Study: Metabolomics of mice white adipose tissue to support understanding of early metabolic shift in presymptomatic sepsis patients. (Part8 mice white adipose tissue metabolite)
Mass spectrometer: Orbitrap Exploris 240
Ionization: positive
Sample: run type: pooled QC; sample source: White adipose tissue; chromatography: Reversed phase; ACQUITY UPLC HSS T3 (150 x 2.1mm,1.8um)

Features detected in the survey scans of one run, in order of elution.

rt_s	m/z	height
531	387.214	5.9e5
531	392.283	1.7e5
531	786.600	1.3e5
532	248.258	4.6e5
532	310.201	2.7e5
532	380.301	2.2e5
532	476.306	1.1e5
532	265.216	5.6e5
532	195.102	5.1e5
532	332.293	2.6e5
532	344.185	2.3e5
532	177.091	1.9e5
532	351.099	1.9e5
532	328.215	1.7e5
532	318.300	1.2e5
532	267.195	1.1e5
532	136.990	8.2e4
533	223.097	4.3e5
533	543.340	1.1e5
533	225.148	8.8e4
534	269.248	5.3e5
534	297.242	1.3e5
534	309.119	2.3e5
534	445.276	2.1e5
534	250.178	1.3e5
534	236.072	1.1e5
534	239.200	8.2e4
534	246.178	7.3e4
535	381.297	3.2e5
535	374.327	1.9e5
535	326.146	1.2e5
535	513.416	8.5e4
535	195.174	7.5e4
536	383.204	7.6e5
536	129.055	7.2e5
536	281.173	3.9e5
536	203.128	3.9e5
536	378.249	3.0e5
536	143.070	2.7e5
536	111.044	2.1e5
536	565.354	1.0e5
536	190.077	9.9e4
536	287.149	8.5e4
536	215.126	7.3e4
536	299.062	7.0e5
536	299.079	6.2e5
536	411.094	5.3e5
536	149.045	4.9e5
536	181.071	3.9e5
536	163.061	3.5e5
536	281.051	2.5e5
536	224.063	2.4e5
536	406.138	2.3e5
536	420.154	2.2e5
536	225.060	1.8e5
536	654.259	9.8e4
536	413.266	9.4e4
536	686.439	8.0e4
537	537.536	1.1e5
537	372.892	1.1e5
537	97.065	1.0e5
538	211.133	1.1e5
538	134.959	9.3e4
538	181.050	4.2e5
538	317.115	3.9e5
538	227.201	2.9e5
538	241.216	2.2e5
538	330.210	1.9e5
538	683.294	1.5e5
538	281.209	1.4e5
538	221.154	1.2e5
538	226.141	1.1e5
539	233.211	4.8e5
539	359.291	3.1e5
539	207.174	2.0e5
539	90.091	1.3e5
539	217.068	1.0e5
539	512.795	8.4e4
539	682.492	8.3e4
540	332.331	3.0e5
540	183.138	7.9e4
540	129.055	3.8e5
540	217.143	3.3e5
540	186.121	2.5e5
540	258.279	1.1e5
540	116.071	1.0e5
540	89.071	8.1e4
541	399.235	5.7e5
541	359.243	3.2e5
541	277.237	2.9e5
541	394.280	1.2e5
541	267.268	8.3e4
542	209.190	1.1e5
542	415.210	9.7e4
542	197.154	7.2e4
542	285.242	7.8e5
542	293.209	2.2e5
542	226.217	1.2e5
542	223.169	9.4e4
542	366.865	9.2e4
543	115.039	1.5e5
543	198.185	1.0e5
544	275.222	7.6e5
544	183.174	2.0e5
544	288.922	1.1e5
544	600.698	1.1e5
544	151.112	1.1e5
544	99.080	1.0e5
544	292.285	7.2e5
544	355.215	3.7e5
544	163.112	2.5e5
544	135.080	2.0e5
544	399.179	1.4e5
544	422.348	1.3e5
544	225.132	1.1e5
544	565.567	1.1e5
544	127.112	7.6e4
545	392.281	7.3e5
545	275.258	7.2e5
545	719.491	7.1e5
545	397.237	6.6e5
545	357.244	4.8e5
545	375.255	3.7e5
545	415.247	2.5e5
545	316.321	2.0e5
545	356.248	1.4e5
545	535.335	1.2e5
545	468.389	1.2e5
545	557.348	1.1e5
545	364.834	1.1e5
545	111.080	1.1e5
545	296.258	1.0e5
545	290.926	9.4e4
545	225.185	9.0e4
546	406.297	3.0e5
546	659.481	2.2e5
546	411.253	2.2e5
546	394.316	2.0e5
546	131.070	1.8e5
546	396.240	1.5e5
546	538.145	1.5e5
546	410.292	1.5e5
546	393.297	1.3e5
546	238.099	9.6e4
546	85.065	1.2e5
546	98.096	1.2e5
547	321.166	7.3e5
547	299.062	3.1e5
547	298.082	1.8e5
547	253.143	1.2e5
548	297.082	7.7e5
548	592.128	2.7e5
548	686.439	9.3e4
548	565.355	9.2e4
548	236.072	8.9e4
548	363.320	7.6e5
548	345.309	1.9e5
548	746.561	1.1e5
548	193.122	7.5e4
549	421.323	6.3e5
549	344.303	1.4e5
549	437.297	1.4e5
549	129.055	1.0e5
550	189.112	8.3e4
550	699.266	7.7e4
550	660.487	1.3e5
550	264.253	1.0e5
550	165.091	8.9e4
551	247.227	8.1e5
551	125.096	1.0e5
551	459.179	8.8e5
551	423.241	6.4e5
551	467.205	3.4e5
551	445.224	1.8e5
551	458.181	1.7e5
551	572.437	1.6e5
551	195.174	1.5e5
551	350.326	1.4e5
551	616.462	1.3e5
551	654.258	1.0e5
551	654.332	8.3e4
551	213.160	7.5e4
552	326.378	3.8e5
552	255.232	3.6e5
552	484.384	2.6e5
552	387.274	2.5e5
552	341.267	2.1e5
552	528.411	2.0e5
552	213.185	1.8e5
552	313.236	1.1e5
552	281.912	7.5e4
553	308.280	6.1e5
553	335.279	5.0e5
553	427.267	5.0e5
553	396.332	3.5e5
553	788.148	1.2e5
553	413.266	9.3e4
553	277.180	8.7e4
553	352.306	4.9e5
553	295.226	1.0e5
553	537.535	7.4e4
554	437.374	2.3e5
554	438.378	1.3e5
554	237.221	1.3e5
555	300.290	4.4e5
555	637.468	2.5e5
555	214.217	2.0e5
555	217.068	1.3e5
555	415.210	2.9e5
555	377.254	2.0e5
555	226.217	1.7e5
555	321.148	1.7e5
555	667.479	1.5e5
555	85.101	1.2e5
555	86.060	9.9e4
555	67.054	9.5e4
555	244.191	9.1e4
555	564.359	7.7e4
556	318.244	5.1e5
556	574.449	5.0e5
556	579.404	4.9e5
556	109.101	4.5e5
556	301.218	4.4e5
556	95.085	3.8e5
556	306.264	3.8e5
556	201.185	3.7e5
556	323.200	3.6e5
556	787.979	2.9e5
556	372.347	2.8e5
556	315.234	2.1e5
556	215.201	1.8e5
556	375.146	1.8e5
556	332.262	1.7e5
556	337.216	1.6e5
556	237.148	1.5e5
556	317.248	1.4e5
556	408.295	1.4e5
556	543.340	1.3e5
556	557.348	1.0e5
556	200.128	9.4e4
556	579.361	9.2e4
556	491.309	8.5e4
556	665.461	8.5e4
556	472.780	8.4e4
556	503.822	8.3e4
556	221.190	7.8e4
557	310.238	4.0e5
557	97.101	1.1e5
557	181.086	1.1e5
557	397.128	1.1e5
557	239.200	1.0e5
557	363.311	7.6e5
557	503.205	4.4e5
557	385.293	3.8e5
557	233.190	3.7e5
557	655.512	1.9e5
557	645.466	1.5e5
557	135.117	8.8e4
558	239.237	1.1e5
558	137.096	8.3e4
559	115.039	1.6e5
559	139.112	8.1e4
559	373.306	6.1e5
560	645.967	1.3e5
560	188.128	9.4e4
560	661.312	8.5e4
561	223.169	8.1e4
561	387.274	6.0e5
561	407.336	2.2e5
561	72.044	9.7e4
562	429.319	6.4e5
562	531.257	4.8e5
562	275.258	9.2e4
562	253.179	8.9e4
562	84.044	7.7e4
563	542.324	2.4e5
563	637.970	1.6e5
563	247.227	5.1e5
563	115.039	1.3e5
563	129.052	1.1e5
563	395.277	1.1e5
563	296.899	9.6e4
563	327.078	9.1e4
564	623.452	1.8e5
564	235.206	1.1e5
564	97.101	9.7e4
564	189.112	8.2e4
565	377.346	8.4e5
565	390.358	7.7e5
565	361.322	4.0e5
565	763.470	2.4e5
565	253.216	2.0e5
565	416.354	1.8e5
565	355.285	1.1e5
565	654.332	1.0e5
565	401.342	9.1e4
565	109.065	9.1e4
565	359.345	8.6e4
565	293.209	8.6e4
565	144.066	8.1e4
565	405.285	7.5e5
565	739.606	5.7e5
565	267.268	3.6e5
565	443.241	1.5e5
565	329.280	1.2e5
565	408.296	1.2e5
565	834.604	1.0e5
566	271.190	4.6e5
566	402.338	3.6e5
566	288.217	2.7e5
566	615.957	2.3e5
566	473.345	2.1e5
566	293.173	2.0e5
566	413.251	1.4e5
566	575.284	1.2e5
566	421.309	1.2e5
566	198.185	9.1e4
566	99.044	7.4e4
567	719.446	3.2e5
567	741.458	1.9e5
567	373.259	1.3e5
567	503.822	9.5e4
567	193.143	9.5e4
567	98.079	8.8e4
567	213.185	8.0e4
567	344.226	3.0e5
567	393.309	2.4e5
567	364.227	2.2e5
567	349.181	1.5e5
567	378.348	1.4e5
567	151.112	9.7e4
567	244.227	8.1e4
568	675.419	6.3e5
568	697.432	4.0e5
568	144.983	9.1e4
568	239.201	8.7e4
568	285.298	8.3e4
568	350.947	7.4e4
569	214.217	1.3e5
569	197.154	7.6e4
569	615.455	2.7e5
570	517.371	1.1e5
571	387.347	1.6e5
571	163.112	1.1e5
571	616.462	2.1e5
571	704.515	1.2e5
571	115.075	9.9e4
571	89.085	8.5e4
572	409.329	2.3e5
572	280.225	2.1e5
572	601.439	1.6e5
572	115.039	1.4e5
572	557.348	1.2e5
572	327.078	7.7e4
573	636.399	8.9e5
573	269.209	2.5e5
573	434.276	1.2e5
573	249.206	8.1e4
573	329.159	8.6e5
573	264.253	2.8e5
573	528.410	2.5e5
573	361.222	2.2e5
573	572.437	2.1e5
573	537.535	1.1e5
574	484.384	2.7e5
574	535.335	1.1e5
574	295.226	7.9e4
574	433.274	4.3e5
574	183.138	8.2e4
574	313.236	7.2e4
575	680.425	7.1e5
575	308.280	3.9e5
575	396.332	2.9e5
575	440.358	2.7e5
575	335.279	2.4e5
575	352.306	2.3e5
575	408.253	1.8e5
575	469.293	8.2e4
575	244.227	7.5e4
576	284.331	6.5e5
576	600.468	5.9e5
576	936.568	4.9e5
576	593.442	2.7e5
576	579.426	1.6e5
576	115.038	1.2e5
576	143.070	1.0e5
576	330.337	6.7e5
576	225.132	1.0e5
576	293.209	1.0e5
576	105.070	9.8e4
576	438.379	9.7e4
576	548.452	8.0e4
576	179.107	7.7e4
577	892.542	8.7e5
577	724.451	4.9e5
577	250.178	2.2e5
577	644.494	2.1e5
577	341.172	2.1e5
577	298.274	1.5e5
577	579.361	9.6e4
